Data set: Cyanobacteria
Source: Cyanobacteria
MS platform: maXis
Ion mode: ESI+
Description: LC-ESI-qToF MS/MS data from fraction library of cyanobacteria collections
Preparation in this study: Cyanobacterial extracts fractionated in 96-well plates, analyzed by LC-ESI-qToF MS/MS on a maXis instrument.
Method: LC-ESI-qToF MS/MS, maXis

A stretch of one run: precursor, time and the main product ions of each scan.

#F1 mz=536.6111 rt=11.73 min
mz 536.608 intensity 100 / mz 534.562 intensity 13 / mz 494.520 intensity 23 / mz 493.546 intensity 10 / mz 458.940 intensity 13 / mz 455.212 intensity 10 / mz 284.291 intensity 24 / mz 265.960 intensity 13 / mz 165.110 intensity 11 / mz 130.987 intensity 9

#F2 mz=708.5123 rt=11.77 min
mz 708.511 intensity 84 / mz 664.458 intensity 33 / mz 663.454 intensity 83 / mz 608.396 intensity 10 / mz 607.386 intensity 14 / mz 552.331 intensity 23 / mz 551.328 intensity 50 / mz 496.269 intensity 31 / mz 495.267 intensity 100 / mz 439.204 intensity 24

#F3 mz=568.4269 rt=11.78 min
mz 568.428 intensity 87 / mz 565.453 intensity 15 / mz 430.917 intensity 41 / mz 362.927 intensity 77 / mz 294.941 intensity 18 / mz 239.180 intensity 17 / mz 226.953 intensity 100 / mz 185.130 intensity 16 / mz 158.966 intensity 36 / mz 133.102 intensity 29

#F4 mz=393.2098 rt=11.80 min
mz 393.209 intensity 100 / mz 327.174 intensity 5 / mz 301.079 intensity 5 / mz 226.955 intensity 5 / mz 203.184 intensity 7 / mz 158.964 intensity 7 / mz 158.155 intensity 5 / mz 150.123 intensity 4 / mz 133.081 intensity 5

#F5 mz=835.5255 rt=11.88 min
mz 703.870 intensity 6 / mz 702.860 intensity 14 / mz 634.878 intensity 5 / mz 566.887 intensity 6 / mz 430.913 intensity 10 / mz 362.924 intensity 9 / mz 226.951 intensity 38 / mz 174.082 intensity 12 / mz 173.078 intensity 100 / mz 158.965 intensity 5

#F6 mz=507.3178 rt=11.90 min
mz 507.324 intensity 100 / mz 505.514 intensity 15 / mz 470.923 intensity 12 / mz 462.826 intensity 10 / mz 437.241 intensity 35 / mz 437.157 intensity 12 / mz 436.181 intensity 13 / mz 417.246 intensity 10 / mz 391.204 intensity 9 / mz 256.302 intensity 16

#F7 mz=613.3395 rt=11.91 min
mz 613.340 intensity 100 / mz 611.438 intensity 10 / mz 611.356 intensity 19 / mz 610.467 intensity 12 / mz 609.672 intensity 11 / mz 609.443 intensity 11 / mz 395.213 intensity 9 / mz 393.210 intensity 8 / mz 342.225 intensity 8 / mz 135.002 intensity 9

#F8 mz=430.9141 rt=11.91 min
mz 429.322 intensity 13 / mz 429.173 intensity 5 / mz 428.272 intensity 4 / mz 416.257 intensity 5 / mz 369.254 intensity 4 / mz 362.925 intensity 5 / mz 294.934 intensity 7 / mz 227.954 intensity 4 / mz 226.951 intensity 100 / mz 158.963 intensity 12

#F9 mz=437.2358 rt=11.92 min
mz 437.234 intensity 100 / mz 435.219 intensity 7 / mz 399.250 intensity 6 / mz 376.032 intensity 7 / mz 315.192 intensity 7 / mz 309.200 intensity 6 / mz 255.997 intensity 7 / mz 246.924 intensity 6 / mz 226.951 intensity 7 / mz 66.067 intensity 9

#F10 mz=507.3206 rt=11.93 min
mz 505.321 intensity 51 / mz 504.501 intensity 51 / mz 492.554 intensity 51 / mz 469.324 intensity 59 / mz 441.293 intensity 79 / mz 437.236 intensity 100 / mz 430.922 intensity 41 / mz 201.138 intensity 38 / mz 171.063 intensity 40 / mz 156.079 intensity 38

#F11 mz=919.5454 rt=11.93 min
mz 522.596 intensity 10 / mz 430.916 intensity 11 / mz 362.920 intensity 17 / mz 352.891 intensity 9 / mz 261.128 intensity 15 / mz 259.087 intensity 12 / mz 258.100 intensity 17 / mz 257.099 intensity 100 / mz 257.056 intensity 10 / mz 226.951 intensity 19

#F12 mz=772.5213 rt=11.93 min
mz 770.842 intensity 21 / mz 634.868 intensity 33 / mz 566.880 intensity 32 / mz 498.900 intensity 31 / mz 441.267 intensity 31 / mz 430.910 intensity 34 / mz 362.925 intensity 37 / mz 226.951 intensity 100 / mz 158.964 intensity 24 / mz 108.079 intensity 58

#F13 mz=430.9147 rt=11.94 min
mz 429.319 intensity 13 / mz 376.221 intensity 5 / mz 364.926 intensity 7 / mz 295.007 intensity 6 / mz 294.931 intensity 8 / mz 228.951 intensity 9 / mz 226.951 intensity 100 / mz 169.005 intensity 6 / mz 158.964 intensity 32 / mz 134.997 intensity 5

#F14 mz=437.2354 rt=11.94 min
mz 437.235 intensity 100 / mz 435.215 intensity 6 / mz 434.285 intensity 10 / mz 372.169 intensity 5 / mz 320.896 intensity 5 / mz 244.130 intensity 4 / mz 186.187 intensity 5 / mz 184.888 intensity 4 / mz 157.870 intensity 5 / mz 144.100 intensity 5

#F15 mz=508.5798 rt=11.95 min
mz 508.579 intensity 100 / mz 506.569 intensity 12 / mz 505.522 intensity 11 / mz 498.832 intensity 10 / mz 437.227 intensity 15 / mz 422.220 intensity 15 / mz 421.220 intensity 9 / mz 254.135 intensity 9 / mz 158.962 intensity 9 / mz 112.048 intensity 10

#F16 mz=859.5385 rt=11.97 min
mz 859.538 intensity 100 / mz 566.899 intensity 15 / mz 527.321 intensity 14 / mz 522.590 intensity 12 / mz 469.915 intensity 12 / mz 430.918 intensity 15 / mz 377.214 intensity 12 / mz 265.958 intensity 14 / mz 226.952 intensity 41 / mz 158.968 intensity 12

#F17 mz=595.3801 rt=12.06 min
mz 595.382 intensity 100 / mz 593.488 intensity 10 / mz 592.639 intensity 11 / mz 525.290 intensity 15 / mz 362.925 intensity 11 / mz 298.921 intensity 9 / mz 235.210 intensity 8 / mz 226.950 intensity 17 / mz 203.105 intensity 9 / mz 158.966 intensity 15

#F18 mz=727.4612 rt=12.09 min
mz 727.460 intensity 100 / mz 723.687 intensity 6 / mz 687.445 intensity 8 / mz 686.438 intensity 55 / mz 685.435 intensity 96 / mz 598.729 intensity 6 / mz 371.227 intensity 6 / mz 312.854 intensity 7 / mz 226.951 intensity 15 / mz 158.967 intensity 11

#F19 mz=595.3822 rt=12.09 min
mz 595.383 intensity 100 / mz 526.288 intensity 7 / mz 525.285 intensity 21 / mz 492.542 intensity 7 / mz 388.846 intensity 6 / mz 294.943 intensity 10 / mz 282.317 intensity 7 / mz 226.950 intensity 15 / mz 184.888 intensity 7 / mz 171.065 intensity 8

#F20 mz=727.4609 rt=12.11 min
mz 727.458 intensity 100 / mz 725.644 intensity 8 / mz 687.445 intensity 14 / mz 686.437 intensity 46 / mz 685.433 intensity 76 / mz 658.380 intensity 16 / mz 522.627 intensity 7 / mz 325.322 intensity 7 / mz 226.951 intensity 10 / mz 129.988 intensity 7

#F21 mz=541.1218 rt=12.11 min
mz 541.120 intensity 100 / mz 539.316 intensity 11 / mz 538.546 intensity 9 / mz 521.135 intensity 8 / mz 507.819 intensity 8 / mz 482.517 intensity 10 / mz 439.242 intensity 10 / mz 336.920 intensity 8 / mz 265.963 intensity 11 / mz 129.985 intensity 8

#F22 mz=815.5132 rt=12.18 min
mz 815.512 intensity 100 / mz 813.484 intensity 15 / mz 812.777 intensity 13 / mz 682.877 intensity 18 / mz 362.927 intensity 16 / mz 226.954 intensity 22 / mz 187.139 intensity 16 / mz 158.963 intensity 17 / mz 153.088 intensity 13 / mz 150.130 intensity 21

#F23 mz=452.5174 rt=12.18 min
mz 452.518 intensity 100 / mz 420.264 intensity 10 / mz 387.214 intensity 7 / mz 382.299 intensity 7 / mz 329.109 intensity 8 / mz 313.171 intensity 8 / mz 289.124 intensity 7 / mz 289.093 intensity 7 / mz 247.066 intensity 7 / mz 123.121 intensity 9

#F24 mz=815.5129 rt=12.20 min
mz 815.513 intensity 100 / mz 430.905 intensity 9 / mz 362.927 intensity 10 / mz 294.946 intensity 12 / mz 265.956 intensity 9 / mz 226.949 intensity 21 / mz 158.967 intensity 13 / mz 150.132 intensity 13 / mz 135.058 intensity 10 / mz 108.079 intensity 9

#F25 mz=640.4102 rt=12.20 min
mz 640.411 intensity 100 / mz 637.728 intensity 20 / mz 610.364 intensity 22 / mz 569.303 intensity 50 / mz 401.949 intensity 24 / mz 283.268 intensity 48 / mz 282.311 intensity 19 / mz 266.286 intensity 20 / mz 173.160 intensity 19 / mz 158.962 intensity 19

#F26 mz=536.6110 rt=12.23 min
mz 536.611 intensity 100 / mz 533.456 intensity 11 / mz 401.945 intensity 11 / mz 346.356 intensity 9 / mz 336.924 intensity 13 / mz 284.326 intensity 14 / mz 265.959 intensity 31 / mz 261.253 intensity 10 / mz 226.949 intensity 30 / mz 146.106 intensity 13

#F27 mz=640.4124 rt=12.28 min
mz 640.408 intensity 100 / mz 637.390 intensity 20 / mz 583.881 intensity 17 / mz 570.309 intensity 18 / mz 518.425 intensity 20 / mz 485.293 intensity 18 / mz 265.964 intensity 19 / mz 226.951 intensity 23 / mz 216.919 intensity 19 / mz 158.965 intensity 23

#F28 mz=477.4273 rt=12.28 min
mz 477.427 intensity 100 / mz 475.107 intensity 11 / mz 459.281 intensity 24 / mz 433.277 intensity 13 / mz 411.194 intensity 13 / mz 311.184 intensity 11 / mz 294.939 intensity 12 / mz 232.903 intensity 11 / mz 226.958 intensity 12 / mz 149.018 intensity 11

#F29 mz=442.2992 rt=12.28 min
mz 442.302 intensity 100 / mz 440.244 intensity 31 / mz 377.191 intensity 37 / mz 290.971 intensity 32 / mz 275.104 intensity 51 / mz 266.962 intensity 34 / mz 199.128 intensity 35 / mz 199.091 intensity 30 / mz 173.076 intensity 29 / mz 169.197 intensity 31

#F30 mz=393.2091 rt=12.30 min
mz 393.209 intensity 100 / mz 391.269 intensity 4 / mz 391.194 intensity 13 / mz 390.247 intensity 4 / mz 362.183 intensity 5 / mz 320.205 intensity 4 / mz 265.964 intensity 4 / mz 226.953 intensity 5 / mz 223.091 intensity 4 / mz 158.962 intensity 4

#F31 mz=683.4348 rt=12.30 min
mz 683.430 intensity 100 / mz 648.347 intensity 6 / mz 613.343 intensity 12 / mz 496.272 intensity 8 / mz 484.218 intensity 6 / mz 362.926 intensity 6 / mz 303.123 intensity 6 / mz 287.167 intensity 8 / mz 226.951 intensity 14 / mz 157.108 intensity 6

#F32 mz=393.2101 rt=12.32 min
mz 393.209 intensity 100 / mz 391.158 intensity 4 / mz 329.106 intensity 4 / mz 295.118 intensity 4 / mz 262.236 intensity 4 / mz 257.080 intensity 5 / mz 226.956 intensity 4 / mz 192.028 intensity 4 / mz 173.071 intensity 4 / mz 158.961 intensity 8

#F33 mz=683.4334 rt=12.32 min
mz 683.436 intensity 100 / mz 603.599 intensity 6 / mz 581.397 intensity 6 / mz 547.908 intensity 5 / mz 294.934 intensity 6 / mz 265.969 intensity 5 / mz 243.944 intensity 5 / mz 226.955 intensity 13 / mz 216.930 intensity 6 / mz 145.100 intensity 6

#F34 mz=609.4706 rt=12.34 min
mz 609.470 intensity 100 / mz 607.356 intensity 1 / mz 606.429 intensity 1 / mz 521.584 intensity 1 / mz 430.909 intensity 2 / mz 401.943 intensity 1 / mz 340.198 intensity 1 / mz 282.314 intensity 2 / mz 265.960 intensity 1 / mz 158.964 intensity 2

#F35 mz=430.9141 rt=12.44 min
mz 429.320 intensity 31 / mz 429.289 intensity 13 / mz 417.279 intensity 7 / mz 415.259 intensity 6 / mz 362.923 intensity 17 / mz 294.938 intensity 13 / mz 227.957 intensity 8 / mz 226.951 intensity 100 / mz 226.775 intensity 7 / mz 158.966 intensity 19

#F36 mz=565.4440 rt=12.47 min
mz 565.445 intensity 100 / mz 563.392 intensity 4 / mz 563.344 intensity 4 / mz 430.913 intensity 17 / mz 362.927 intensity 17 / mz 341.254 intensity 3 / mz 294.940 intensity 5 / mz 270.965 intensity 3 / mz 226.952 intensity 39 / mz 158.964 intensity 12

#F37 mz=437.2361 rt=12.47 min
mz 437.236 intensity 100 / mz 435.234 intensity 7 / mz 422.041 intensity 6 / mz 373.237 intensity 5 / mz 301.176 intensity 5 / mz 292.202 intensity 5 / mz 227.132 intensity 5 / mz 207.136 intensity 6 / mz 186.136 intensity 6 / mz 173.069 intensity 6

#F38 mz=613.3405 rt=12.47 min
mz 613.343 intensity 100 / mz 611.543 intensity 11 / mz 611.345 intensity 12 / mz 610.650 intensity 11 / mz 609.666 intensity 16 / mz 545.456 intensity 12 / mz 339.195 intensity 11 / mz 283.262 intensity 10 / mz 226.964 intensity 11 / mz 108.078 intensity 26

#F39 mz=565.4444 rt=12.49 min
mz 565.444 intensity 100 / mz 522.552 intensity 3 / mz 431.908 intensity 5 / mz 430.913 intensity 18 / mz 362.926 intensity 28 / mz 310.316 intensity 2 / mz 294.936 intensity 5 / mz 244.165 intensity 2 / mz 226.950 intensity 18 / mz 158.963 intensity 14

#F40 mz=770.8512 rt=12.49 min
mz 634.876 intensity 25 / mz 566.888 intensity 42 / mz 498.905 intensity 43 / mz 431.902 intensity 12 / mz 430.913 intensity 50 / mz 363.933 intensity 10 / mz 362.927 intensity 23 / mz 226.952 intensity 100 / mz 158.964 intensity 53 / mz 108.075 intensity 10

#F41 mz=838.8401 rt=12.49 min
mz 771.487 intensity 16 / mz 702.862 intensity 42 / mz 634.872 intensity 16 / mz 566.890 intensity 33 / mz 498.907 intensity 13 / mz 430.910 intensity 23 / mz 362.926 intensity 32 / mz 227.953 intensity 11 / mz 226.951 intensity 100 / mz 158.962 intensity 15

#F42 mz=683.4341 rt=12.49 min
mz 683.435 intensity 100 / mz 681.476 intensity 8 / mz 614.346 intensity 8 / mz 613.347 intensity 28 / mz 320.856 intensity 9 / mz 317.923 intensity 8 / mz 209.042 intensity 8 / mz 172.114 intensity 8 / mz 158.964 intensity 16 / mz 122.099 intensity 8

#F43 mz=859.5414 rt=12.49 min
mz 859.539 intensity 100 / mz 855.605 intensity 13 / mz 819.021 intensity 11 / mz 469.948 intensity 11 / mz 466.547 intensity 15 / mz 362.921 intensity 24 / mz 330.740 intensity 11 / mz 294.936 intensity 20 / mz 267.001 intensity 11 / mz 226.951 intensity 48

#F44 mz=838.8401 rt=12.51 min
mz 770.869 intensity 11 / mz 702.865 intensity 21 / mz 634.877 intensity 13 / mz 566.884 intensity 40 / mz 498.901 intensity 14 / mz 430.912 intensity 42 / mz 362.928 intensity 14 / mz 227.954 intensity 9 / mz 226.951 intensity 100 / mz 158.963 intensity 15

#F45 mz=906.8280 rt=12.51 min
mz 904.582 intensity 19 / mz 903.562 intensity 15 / mz 770.859 intensity 25 / mz 702.864 intensity 15 / mz 634.872 intensity 29 / mz 498.902 intensity 18 / mz 430.918 intensity 24 / mz 362.929 intensity 38 / mz 226.951 intensity 100 / mz 158.963 intensity 14
